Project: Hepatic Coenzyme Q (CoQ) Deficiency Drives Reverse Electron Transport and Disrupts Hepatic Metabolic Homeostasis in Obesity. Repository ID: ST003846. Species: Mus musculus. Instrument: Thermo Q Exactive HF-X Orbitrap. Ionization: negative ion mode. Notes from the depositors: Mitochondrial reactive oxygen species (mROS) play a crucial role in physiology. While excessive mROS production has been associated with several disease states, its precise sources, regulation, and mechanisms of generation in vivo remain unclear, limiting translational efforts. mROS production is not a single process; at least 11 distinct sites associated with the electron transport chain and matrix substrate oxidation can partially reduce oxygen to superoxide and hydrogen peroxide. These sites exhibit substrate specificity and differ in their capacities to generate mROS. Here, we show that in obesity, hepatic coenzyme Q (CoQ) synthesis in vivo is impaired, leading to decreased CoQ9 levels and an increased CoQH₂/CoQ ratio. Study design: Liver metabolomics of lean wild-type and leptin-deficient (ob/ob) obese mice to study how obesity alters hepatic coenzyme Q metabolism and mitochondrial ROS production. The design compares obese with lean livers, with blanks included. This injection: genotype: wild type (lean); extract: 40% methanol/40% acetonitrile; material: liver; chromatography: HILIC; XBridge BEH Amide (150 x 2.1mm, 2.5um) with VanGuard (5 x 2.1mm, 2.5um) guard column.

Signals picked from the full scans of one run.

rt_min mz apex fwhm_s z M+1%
9.26 76.970 2.7e5 14 - -
9.26 487.100 2.3e5 6 - -
9.26 232.925 2.3e5 15 - -
9.31 347.040 2.2e6 7 1 10
9.31 369.022 2.8e5 6 1 11
9.33 565.048 3.4e6 8 1 16
9.33 587.030 5.3e5 8 1 16
9.33 273.891 2.8e5 10 - -
9.33 173.009 2.3e5 10 1 7
9.33 241.012 2.2e5 7 - -
9.35 445.053 8.8e5 5 1 11
9.35 240.871 3.0e5 11 - -
9.38 116.929 5.0e6 20 - -
9.38 117.929 5.5e5 21 1 8
9.38 236.953 5.2e5 18 1 3
9.38 196.902 3.6e5 16 - -
9.38 114.934 2.6e5 17 - -
9.42 192.912 4.6e5 20 - -
9.44 194.906 9.6e6 20 - -
9.44 96.970 3.4e6 16 - -
9.44 195.906 1.6e6 20 1 8
9.44 272.883 1.5e6 17 - -
9.44 78.959 1.5e6 22 - -
9.44 143.916 9.3e5 26 - -
9.44 178.973 4.3e5 18 - -
9.44 99.926 4.2e5 25 - -
9.44 174.947 2.7e5 12 - -
9.44 273.883 2.5e5 17 - -
9.47 175.025 2.4e5 7 - -
9.51 259.023 2.1e6 7 1 6
9.54 154.948 3.4e5 11 - -
9.54 96.960 2.4e5 20 - -
9.56 275.125 4.0e5 6 1 11
9.56 322.045 3.7e5 7 1 10
9.58 140.012 1.8e6 8 - -
9.58 76.970 3.0e5 34 - -
9.70 362.051 5.3e5 7 1 11
9.72 154.948 4.6e5 15 - -
9.75 289.033 2.5e6 7 1 7
9.75 195.051 3.2e5 11 - -
